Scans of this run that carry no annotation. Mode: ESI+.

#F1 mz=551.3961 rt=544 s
peaks <- data.frame(mz = c(131.002, 149.013, 197.120, 206.124, 223.048, 243.108, 243.143, 244.144, 252.160, 263.234, 313.278, 319.191, 337.206, 338.206, 374.257, 374.761, 375.258, 376.769, 548.357, 548.443, 549.263, 551.401),
  intensity = c(8, 4, 12, 6, 3, 2, 6, 2, 3, 6, 2, 5, 22, 6, 100, 38, 11, 3, 5, 3, 3, 10))

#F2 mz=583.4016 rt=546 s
peaks <- data.frame(mz = c(109.100, 123.115, 127.040, 135.118, 139.091, 145.049, 175.150, 189.164, 191.147, 203.179, 217.195, 226.945, 227.179, 229.196, 307.177, 337.288, 421.335, 439.350, 440.362, 536.275, 537.286, 583.401),
  intensity = c(24, 17, 27, 20, 15, 52, 16, 20, 36, 19, 17, 21, 16, 15, 17, 21, 31, 100, 59, 25, 27, 41))

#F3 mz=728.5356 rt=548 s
peaks <- data.frame(mz = c(131.002, 149.012, 197.120, 206.126, 243.145, 319.191, 337.204, 338.208, 355.216, 374.258, 374.760, 375.261, 375.763, 376.255, 377.265, 378.268, 551.397, 551.899, 552.401, 552.898),
  intensity = c(4, 3, 3, 4, 5, 4, 18, 3, 3, 100, 42, 11, 3, 2, 28, 6, 70, 46, 14, 4))

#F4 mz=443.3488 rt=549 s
peaks <- data.frame(mz = c(81.068, 90.054, 109.100, 121.106, 131.081, 175.147, 177.165, 191.110, 195.146, 201.165, 207.173, 252.192, 330.285, 377.265, 378.280, 397.348, 425.347, 426.343, 440.521, 441.298, 441.373, 443.345),
  intensity = c(9, 9, 11, 8, 10, 13, 9, 7, 7, 9, 9, 7, 7, 25, 7, 25, 8, 8, 7, 100, 17, 83))

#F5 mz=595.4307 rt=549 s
peaks <- data.frame(mz = c(117.096, 149.132, 206.116, 296.182, 305.186, 319.199, 333.203, 337.206, 337.271, 339.212, 344.164, 374.260, 374.769, 393.235, 394.783, 418.293, 418.794, 419.294, 455.337, 593.425, 593.474, 595.425),
  intensity = c(6, 8, 6, 6, 8, 6, 6, 11, 9, 6, 7, 44, 7, 11, 7, 75, 58, 10, 6, 9, 8, 100))

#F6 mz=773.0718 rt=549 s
peaks <- data.frame(mz = c(131.003, 149.011, 197.120, 296.185, 319.187, 337.204, 337.275, 374.258, 374.761, 375.261, 418.292, 418.793, 419.297, 419.794, 420.290, 551.399, 551.896, 592.939, 595.429, 595.931, 596.431, 596.928),
  intensity = c(10, 21, 15, 11, 12, 17, 12, 88, 56, 12, 100, 73, 20, 13, 9, 28, 17, 12, 85, 85, 53, 14))

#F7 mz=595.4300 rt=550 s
peaks <- data.frame(mz = c(97.007, 119.086, 175.148, 197.121, 217.191, 223.143, 278.222, 279.224, 305.190, 337.205, 337.297, 374.256, 374.762, 418.293, 418.789, 419.298, 455.273, 455.361, 492.354, 529.648, 593.460, 595.435),
  intensity = c(10, 19, 10, 9, 9, 10, 9, 11, 31, 27, 10, 55, 30, 100, 85, 21, 16, 16, 9, 9, 20, 67))

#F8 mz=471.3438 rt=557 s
peaks <- data.frame(mz = c(173.136, 183.035, 220.089, 295.678, 299.346, 300.698, 321.278, 328.230, 337.210, 344.192, 345.188, 355.220, 405.309, 409.336, 412.237, 435.229, 456.267, 469.274, 469.314, 469.558, 469.814, 471.342),
  intensity = c(3, 2, 2, 2, 2, 2, 4, 3, 2, 4, 2, 2, 2, 2, 2, 2, 2, 4, 5, 2, 2, 100))

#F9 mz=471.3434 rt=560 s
peaks <- data.frame(mz = c(95.086, 98.980, 151.121, 159.009, 172.051, 224.073, 244.135, 246.093, 249.105, 252.146, 321.270, 335.213, 336.229, 344.184, 374.763, 420.277, 431.184, 468.337, 469.271, 469.352, 469.806, 471.344),
  intensity = c(4, 3, 5, 3, 5, 4, 5, 4, 5, 4, 6, 4, 4, 9, 4, 4, 4, 4, 15, 7, 5, 100))

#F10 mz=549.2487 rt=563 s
peaks <- data.frame(mz = c(131.072, 142.023, 184.070, 329.261, 331.261, 374.260, 391.199, 405.199, 405.352, 406.350, 419.216, 433.206, 447.218, 449.232, 461.193, 462.211, 463.156, 493.253, 521.251, 522.245, 534.387, 549.252),
  intensity = c(4, 9, 10, 4, 5, 10, 6, 4, 7, 9, 4, 14, 5, 4, 11, 6, 5, 6, 15, 5, 4, 100))

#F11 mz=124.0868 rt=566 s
peaks <- data.frame(mz = c(116.971, 124.087),
  intensity = c(7, 100))

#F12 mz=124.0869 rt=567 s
peaks <- data.frame(mz = c(80.048, 124.088),
  intensity = c(9, 100))

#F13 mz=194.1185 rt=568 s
peaks <- data.frame(mz = c(85.100, 129.038, 135.048, 149.013, 152.140, 161.060, 177.016, 177.032, 194.118),
  intensity = c(6, 11, 22, 10, 8, 9, 9, 7, 100))

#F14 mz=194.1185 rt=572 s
peaks <- data.frame(mz = c(81.071, 87.047, 109.100, 131.001, 135.043, 136.047, 185.142, 194.119),
  intensity = c(5, 6, 8, 8, 21, 7, 8, 100))

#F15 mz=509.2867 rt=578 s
peaks <- data.frame(mz = c(85.101, 136.039, 142.024, 163.076, 184.075, 218.995, 244.153, 260.086, 322.166, 348.756, 368.202, 369.343, 369.361, 370.363, 373.214, 379.225, 390.265, 424.221, 467.325, 477.336, 506.376, 509.290),
  intensity = c(6, 12, 18, 7, 9, 9, 9, 7, 7, 7, 11, 8, 9, 6, 7, 8, 9, 7, 8, 8, 9, 100))

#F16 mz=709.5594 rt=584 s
peaks <- data.frame(mz = c(86.095, 186.137, 219.133, 231.140, 313.266, 349.278, 350.270, 353.265, 354.237, 354.271, 361.259, 362.265, 363.269, 363.764, 364.751, 379.281, 380.284, 510.271, 528.397, 706.447, 707.472, 707.524),
  intensity = c(4, 4, 4, 6, 5, 5, 9, 100, 5, 27, 6, 4, 15, 15, 5, 85, 14, 5, 7, 5, 10, 5))

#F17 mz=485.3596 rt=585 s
peaks <- data.frame(mz = c(99.118, 124.117, 135.078, 173.023, 175.086, 177.160, 197.077, 224.147, 227.100, 227.231, 298.118, 321.271, 330.862, 348.729, 367.190, 391.317, 440.273, 482.367, 482.478, 483.342, 483.375, 485.360),
  intensity = c(4, 6, 4, 4, 3, 3, 7, 4, 4, 3, 3, 8, 3, 4, 5, 3, 3, 8, 3, 28, 27, 100))

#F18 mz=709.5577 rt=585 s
peaks <- data.frame(mz = c(223.050, 279.216, 306.962, 313.274, 349.269, 350.283, 351.281, 353.267, 354.272, 355.251, 379.235, 379.280, 380.288, 385.235, 389.270, 541.415, 541.922, 655.129, 707.415, 707.468, 707.508, 707.545),
  intensity = c(3, 3, 4, 5, 7, 7, 4, 83, 15, 3, 4, 100, 19, 3, 4, 5, 5, 3, 3, 3, 4, 4))

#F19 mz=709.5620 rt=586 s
peaks <- data.frame(mz = c(179.220, 250.179, 261.089, 349.270, 350.277, 351.228, 353.263, 354.277, 363.266, 368.284, 369.215, 379.053, 379.101, 379.281, 380.286, 381.289, 468.214, 706.424, 706.470, 707.374, 707.494, 709.570),
  intensity = c(3, 3, 3, 10, 8, 5, 59, 12, 3, 5, 3, 5, 3, 100, 19, 5, 3, 4, 3, 3, 6, 3))

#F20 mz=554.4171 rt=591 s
peaks <- data.frame(mz = c(84.088, 112.029, 130.997, 166.057, 216.130, 244.148, 257.081, 321.210, 331.156, 339.219, 357.233, 376.274, 376.743, 376.777, 377.265, 378.261, 396.248, 415.749, 421.232, 430.264, 551.294, 554.422),
  intensity = c(4, 8, 8, 9, 4, 5, 4, 6, 5, 21, 7, 100, 5, 35, 11, 5, 5, 4, 4, 4, 5, 15))

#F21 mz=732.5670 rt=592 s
peaks <- data.frame(mz = c(339.219, 376.274, 376.782, 379.282, 380.285, 554.420, 554.923, 555.428),
  intensity = c(2, 13, 5, 100, 17, 10, 8, 3))

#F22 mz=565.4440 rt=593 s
peaks <- data.frame(mz = c(104.104, 128.067, 145.081, 166.060, 170.154, 171.158, 184.073, 224.225, 293.211, 295.226, 296.235, 351.254, 385.257, 386.262, 412.227, 423.362, 547.330, 562.413, 562.480, 563.422, 563.465, 565.443),
  intensity = c(10, 3, 3, 3, 6, 2, 4, 2, 10, 6, 3, 2, 4, 4, 2, 6, 2, 2, 4, 3, 4, 100))

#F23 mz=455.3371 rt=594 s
peaks <- data.frame(mz = c(109.102, 130.996, 135.124, 161.139, 163.151, 189.162, 203.183, 207.169, 268.231, 269.226, 319.254, 321.285, 409.345, 411.305, 411.352, 411.801, 412.355, 413.225, 420.333, 434.827, 453.328, 455.334),
  intensity = c(4, 4, 3, 3, 4, 5, 3, 5, 3, 4, 3, 3, 6, 9, 4, 4, 4, 4, 4, 4, 4, 100))

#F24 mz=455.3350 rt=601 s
peaks <- data.frame(mz = c(111.108, 131.001, 132.106, 159.121, 167.110, 177.168, 185.083, 187.150, 191.180, 215.189, 253.184, 283.248, 307.142, 321.220, 380.190, 409.347, 411.217, 411.809, 437.345, 438.356, 453.319, 455.334),
  intensity = c(1, 1, 2, 2, 1, 2, 1, 2, 1, 2, 2, 1, 1, 1, 2, 1, 2, 6, 2, 1, 3, 100))

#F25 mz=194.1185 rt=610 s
peaks <- data.frame(mz = c(135.044, 144.059, 177.130, 182.112, 194.119),
  intensity = c(21, 11, 5, 6, 100))

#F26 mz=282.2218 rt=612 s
peaks <- data.frame(mz = c(83.083, 123.115, 134.098, 157.114, 205.195, 210.127, 211.138, 215.110, 239.129, 242.243, 260.891, 262.211, 263.128, 282.220),
  intensity = c(5, 5, 12, 3, 3, 4, 3, 5, 3, 6, 4, 4, 5, 100))

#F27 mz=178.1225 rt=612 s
peaks <- data.frame(mz = c(91.053, 119.052, 143.109, 178.125),
  intensity = c(16, 18, 7, 100))

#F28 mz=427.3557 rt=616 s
peaks <- data.frame(mz = c(95.088, 123.115, 124.124, 165.090, 175.146, 177.163, 181.132, 191.186, 203.183, 205.117, 228.187, 249.073, 278.146, 294.734, 326.307, 409.351, 425.192, 425.228, 425.285, 425.333, 425.376, 427.352),
  intensity = c(13, 17, 14, 55, 14, 19, 13, 19, 20, 16, 12, 13, 14, 19, 12, 36, 13, 14, 54, 68, 41, 100))

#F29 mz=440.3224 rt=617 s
peaks <- data.frame(mz = c(114.090, 133.100, 135.115, 163.075, 163.106, 165.091, 173.142, 200.078, 266.262, 280.200, 284.697, 309.254, 319.243, 331.207, 373.262, 397.215, 399.225, 401.134, 415.208, 421.312, 438.723, 440.329),
  intensity = c(9, 17, 11, 9, 13, 15, 11, 13, 11, 11, 12, 12, 11, 10, 10, 11, 10, 10, 18, 10, 10, 100))

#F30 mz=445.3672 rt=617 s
peaks <- data.frame(mz = c(95.083, 97.102, 109.102, 111.118, 151.074, 162.066, 163.111, 165.092, 177.092, 183.046, 189.091, 191.104, 203.137, 205.122, 346.276, 427.352, 428.361, 429.344, 430.363, 443.311, 443.349, 445.364),
  intensity = c(7, 7, 7, 6, 19, 7, 13, 100, 9, 14, 7, 7, 7, 10, 6, 65, 8, 7, 8, 6, 9, 54))

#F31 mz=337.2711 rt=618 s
peaks <- data.frame(mz = c(123.041, 155.146, 163.145, 177.053, 223.199, 255.208, 258.043, 263.227, 284.946, 295.166, 295.247, 297.309, 299.828, 304.306, 313.201, 322.217, 331.212, 335.182, 335.245, 335.284, 335.721, 337.273),
  intensity = c(6, 6, 5, 7, 4, 3, 8, 3, 9, 7, 7, 3, 6, 4, 3, 6, 20, 3, 13, 5, 9, 100))

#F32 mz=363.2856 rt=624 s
peaks <- data.frame(mz = c(85.062, 96.919, 123.078, 191.033, 194.029, 203.000, 235.098, 276.130, 317.099, 317.274, 343.225, 346.295, 361.175, 361.249, 361.778, 363.286),
  intensity = c(10, 21, 23, 14, 13, 16, 17, 14, 17, 11, 16, 24, 27, 26, 20, 100))

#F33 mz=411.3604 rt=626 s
peaks <- data.frame(mz = c(97.065, 109.109, 123.115, 149.094, 149.128, 157.105, 161.128, 175.146, 177.127, 189.161, 191.111, 203.191, 205.196, 217.170, 221.180, 240.088, 308.112, 393.346, 409.274, 409.302, 409.352, 411.366),
  intensity = c(9, 11, 15, 13, 10, 9, 13, 22, 12, 10, 9, 10, 11, 9, 17, 10, 11, 10, 10, 12, 22, 100))

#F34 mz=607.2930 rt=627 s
peaks <- data.frame(mz = c(104.113, 184.071, 336.327, 339.220, 340.117, 340.221, 447.217, 460.218, 461.228, 463.247, 473.228, 506.231, 517.273, 533.253, 534.259, 535.269, 595.272, 605.351, 605.396, 605.429, 605.482, 607.288),
  intensity = c(2, 8, 3, 4, 2, 4, 6, 5, 4, 3, 3, 3, 4, 15, 3, 10, 3, 3, 3, 4, 10, 100))

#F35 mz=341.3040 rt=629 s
peaks <- data.frame(mz = c(83.078, 85.102, 95.083, 109.103, 110.069, 145.014, 153.129, 153.163, 155.112, 166.997, 167.138, 193.072, 199.033, 265.296, 298.306, 307.273, 325.147, 325.251, 339.132, 339.219, 339.287, 341.302),
  intensity = c(8, 9, 9, 11, 10, 11, 8, 9, 10, 8, 7, 7, 12, 8, 18, 9, 9, 10, 7, 20, 22, 100))

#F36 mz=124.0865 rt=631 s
peaks <- data.frame(mz = c(116.968, 124.086),
  intensity = c(4, 100))

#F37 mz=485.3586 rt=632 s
peaks <- data.frame(mz = c(82.058, 123.115, 161.130, 167.009, 168.088, 187.003, 193.061, 199.124, 203.072, 228.937, 261.199, 267.260, 293.130, 323.186, 411.385, 424.240, 449.289, 465.370, 482.371, 482.498, 483.343, 485.360),
  intensity = c(3, 2, 2, 2, 2, 2, 2, 2, 2, 2, 2, 2, 2, 2, 2, 2, 2, 3, 9, 2, 70, 100))

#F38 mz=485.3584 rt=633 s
peaks <- data.frame(mz = c(95.085, 96.089, 138.036, 145.048, 194.054, 228.132, 281.185, 324.321, 345.716, 347.195, 396.660, 423.287, 444.469, 447.319, 449.230, 464.448, 475.255, 482.373, 482.389, 483.239, 483.345, 485.361),
  intensity = c(2, 2, 2, 3, 2, 3, 4, 3, 3, 3, 3, 3, 2, 3, 3, 3, 3, 3, 4, 3, 100, 94))

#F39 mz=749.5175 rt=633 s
peaks <- data.frame(mz = c(167.144, 184.071, 210.000, 255.204, 259.199, 337.236, 365.266, 371.163, 387.772, 388.272, 388.789, 391.272, 391.297, 408.789, 435.271, 436.280, 519.288, 746.475, 746.623, 747.426, 747.555, 749.516),
  intensity = c(4, 6, 4, 4, 5, 9, 6, 5, 9, 6, 6, 5, 6, 4, 12, 7, 4, 7, 5, 5, 8, 100))

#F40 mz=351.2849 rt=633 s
peaks <- data.frame(mz = c(81.066, 85.099, 108.082, 121.098, 139.145, 179.133, 191.168, 223.136, 239.136, 257.179, 273.185, 293.206, 313.295, 348.990, 349.149, 349.271, 349.424, 351.282),
  intensity = c(7, 4, 3, 4, 6, 7, 4, 4, 6, 5, 3, 11, 4, 5, 4, 100, 3, 68))

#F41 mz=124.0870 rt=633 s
peaks <- data.frame(mz = c(115.965, 124.087),
  intensity = c(7, 100))

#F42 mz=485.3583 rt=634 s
peaks <- data.frame(mz = c(86.095, 95.086, 98.984, 132.101, 137.123, 168.029, 178.969, 190.080, 216.103, 299.207, 309.268, 313.271, 342.180, 351.214, 447.212, 482.380, 482.725, 483.230, 483.257, 483.296, 483.345, 485.358),
  intensity = c(5, 4, 4, 4, 4, 5, 4, 5, 4, 5, 3, 6, 4, 4, 4, 8, 4, 4, 4, 5, 53, 100))

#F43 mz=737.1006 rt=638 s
peaks <- data.frame(mz = c(184.076, 245.158, 341.236, 359.247, 378.292, 378.789, 381.297, 382.300, 557.441, 557.945, 558.446, 558.945),
  intensity = c(2, 2, 2, 3, 15, 8, 100, 18, 16, 16, 3, 2))

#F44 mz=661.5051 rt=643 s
peaks <- data.frame(mz = c(185.086, 208.996, 227.179, 229.151, 240.151, 278.229, 313.265, 337.235, 364.255, 383.148, 411.355, 450.238, 452.105, 484.826, 518.229, 520.483, 623.343, 634.475, 640.476, 658.474, 659.492, 661.501),
  intensity = c(4, 4, 3, 3, 3, 4, 3, 15, 3, 6, 4, 3, 3, 4, 3, 4, 4, 4, 4, 4, 5, 100))

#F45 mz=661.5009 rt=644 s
peaks <- data.frame(mz = c(163.151, 185.071, 202.050, 210.007, 216.170, 250.255, 337.235, 338.238, 345.283, 349.161, 446.385, 447.850, 458.743, 482.842, 496.273, 524.492, 607.382, 658.443, 659.436, 659.483, 659.936, 661.502),
  intensity = c(6, 5, 5, 5, 4, 4, 32, 6, 4, 5, 5, 5, 4, 5, 5, 8, 8, 5, 5, 14, 4, 100))

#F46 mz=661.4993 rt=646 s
peaks <- data.frame(mz = c(149.136, 176.142, 183.103, 337.161, 337.233, 337.280, 338.241, 347.253, 359.218, 365.266, 385.249, 396.199, 414.234, 524.509, 607.376, 608.392, 640.456, 658.473, 658.544, 659.433, 659.493, 661.501),
  intensity = c(5, 3, 3, 4, 61, 3, 15, 11, 6, 5, 3, 4, 3, 7, 4, 4, 4, 9, 3, 6, 11, 100))

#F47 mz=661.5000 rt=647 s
peaks <- data.frame(mz = c(191.177, 275.171, 299.267, 337.235, 338.238, 342.076, 347.255, 348.258, 383.149, 411.377, 439.205, 448.369, 469.326, 524.494, 552.347, 607.407, 646.463, 658.380, 658.469, 658.521, 659.503, 661.499),
  intensity = c(1, 1, 1, 54, 11, 1, 14, 5, 1, 1, 1, 1, 1, 3, 2, 2, 2, 1, 4, 2, 5, 100))

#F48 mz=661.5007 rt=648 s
peaks <- data.frame(mz = c(337.234, 338.239, 347.255, 348.256, 524.499, 658.406, 658.464, 659.476, 661.502),
  intensity = c(76, 11, 13, 5, 2, 2, 3, 3, 100))

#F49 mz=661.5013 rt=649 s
peaks <- data.frame(mz = c(216.063, 337.233, 338.240, 339.235, 347.256, 348.258, 524.513, 608.390, 658.486, 659.475, 661.501),
  intensity = c(2, 46, 6, 1, 10, 2, 1, 1, 1, 3, 100))

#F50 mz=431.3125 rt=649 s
peaks <- data.frame(mz = c(122.096, 147.119, 173.079, 174.092, 179.000, 188.106, 190.042, 216.133, 216.259, 219.142, 244.161, 250.157, 297.062, 376.238, 388.271, 403.233, 414.353, 417.257, 418.252, 429.324, 429.379, 431.310),
  intensity = c(10, 8, 10, 9, 9, 22, 11, 8, 9, 8, 9, 21, 9, 9, 8, 10, 19, 20, 11, 11, 14, 100))

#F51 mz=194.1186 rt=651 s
peaks <- data.frame(mz = c(135.044, 136.051, 150.965, 167.159, 194.117),
  intensity = c(23, 12, 5, 5, 100))

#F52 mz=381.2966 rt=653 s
peaks <- data.frame(mz = c(83.087, 131.084, 147.112, 152.994, 175.983, 181.093, 189.005, 217.198, 225.160, 234.984, 246.060, 252.998, 265.150, 266.194, 289.292, 295.240, 299.227, 301.295, 370.230, 379.176, 379.293, 381.297),
  intensity = c(12, 12, 7, 8, 7, 7, 10, 7, 10, 10, 7, 10, 8, 8, 9, 7, 10, 8, 8, 8, 11, 100))

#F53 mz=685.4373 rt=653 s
peaks <- data.frame(mz = c(149.094, 232.093, 247.140, 302.211, 336.156, 337.261, 355.259, 356.235, 373.270, 387.423, 389.191, 446.262, 462.237, 539.856, 546.474, 605.474, 679.046, 682.505, 683.453, 683.524, 683.647, 685.436),
  intensity = c(8, 6, 5, 6, 6, 7, 14, 5, 8, 7, 7, 7, 7, 6, 6, 8, 7, 13, 8, 15, 7, 100))

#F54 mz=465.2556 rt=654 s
peaks <- data.frame(mz = c(137.061, 139.037, 153.080, 184.075, 229.150, 248.081, 362.199, 367.258, 373.196, 375.202, 376.201, 417.251, 423.026, 431.268, 432.283, 445.301, 446.779, 462.375, 463.279, 463.332, 463.356, 465.260),
  intensity = c(8, 9, 7, 8, 7, 8, 10, 7, 14, 10, 10, 13, 7, 29, 9, 10, 7, 9, 8, 8, 8, 100))

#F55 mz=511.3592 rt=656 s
peaks <- data.frame(mz = c(133.103, 140.066, 142.027, 165.163, 168.981, 176.971, 194.933, 295.225, 314.306, 339.281, 426.324, 441.519, 443.692, 465.089, 479.232, 483.448, 486.207, 508.376, 508.418, 508.542, 509.536, 511.358),
  intensity = c(16, 16, 24, 12, 10, 13, 10, 13, 12, 11, 13, 12, 13, 14, 12, 15, 14, 18, 13, 14, 28, 100))

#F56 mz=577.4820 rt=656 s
peaks <- data.frame(mz = c(81.070, 83.081, 101.063, 113.094, 133.097, 137.132, 149.131, 184.076, 189.092, 224.033, 241.139, 352.269, 467.195, 477.192, 494.495, 555.291, 563.494, 575.346, 575.387, 575.437, 575.798, 577.481),
  intensity = c(8, 18, 10, 8, 9, 8, 9, 9, 9, 8, 8, 11, 8, 8, 8, 9, 8, 14, 13, 10, 9, 100))

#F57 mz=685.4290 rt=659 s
peaks <- data.frame(mz = c(199.124, 224.049, 225.167, 227.033, 281.256, 315.258, 354.253, 354.781, 355.263, 504.807, 544.467, 581.271, 647.910, 651.449, 653.506, 654.493, 678.427, 680.820, 682.609, 683.423, 683.490, 685.438),
  intensity = c(4, 5, 7, 5, 4, 5, 5, 7, 10, 5, 5, 5, 5, 6, 7, 6, 6, 5, 4, 8, 6, 100))

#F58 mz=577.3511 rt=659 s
peaks <- data.frame(mz = c(83.085, 123.083, 124.040, 134.100, 140.070, 169.127, 172.062, 173.137, 202.090, 243.213, 265.050, 279.230, 281.135, 288.121, 429.372, 466.348, 554.352, 556.451, 557.459, 574.467, 575.368, 577.349),
  intensity = c(16, 9, 8, 8, 9, 8, 9, 9, 8, 9, 9, 18, 10, 10, 10, 9, 9, 12, 11, 20, 15, 100))

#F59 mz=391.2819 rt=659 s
peaks <- data.frame(mz = c(109.100, 121.094, 135.078, 137.132, 149.023, 152.988, 159.120, 203.971, 236.993, 264.146, 267.166, 278.015, 282.125, 348.033, 350.275, 373.198, 386.193, 389.264, 389.296, 389.331, 389.651, 391.280),
  intensity = c(6, 5, 4, 6, 4, 4, 4, 6, 6, 4, 7, 11, 6, 5, 5, 4, 4, 4, 4, 4, 4, 100))

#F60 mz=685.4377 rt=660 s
peaks <- data.frame(mz = c(120.957, 127.041, 174.124, 204.084, 238.044, 243.088, 265.256, 268.302, 286.242, 327.120, 355.260, 407.317, 417.212, 441.706, 524.463, 545.325, 551.410, 664.390, 682.612, 683.411, 683.470, 685.433),
  intensity = c(4, 5, 5, 4, 5, 4, 4, 4, 4, 4, 5, 7, 5, 8, 5, 4, 5, 4, 5, 5, 6, 100))

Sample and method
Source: Mus musculus
MS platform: maXis
Preparation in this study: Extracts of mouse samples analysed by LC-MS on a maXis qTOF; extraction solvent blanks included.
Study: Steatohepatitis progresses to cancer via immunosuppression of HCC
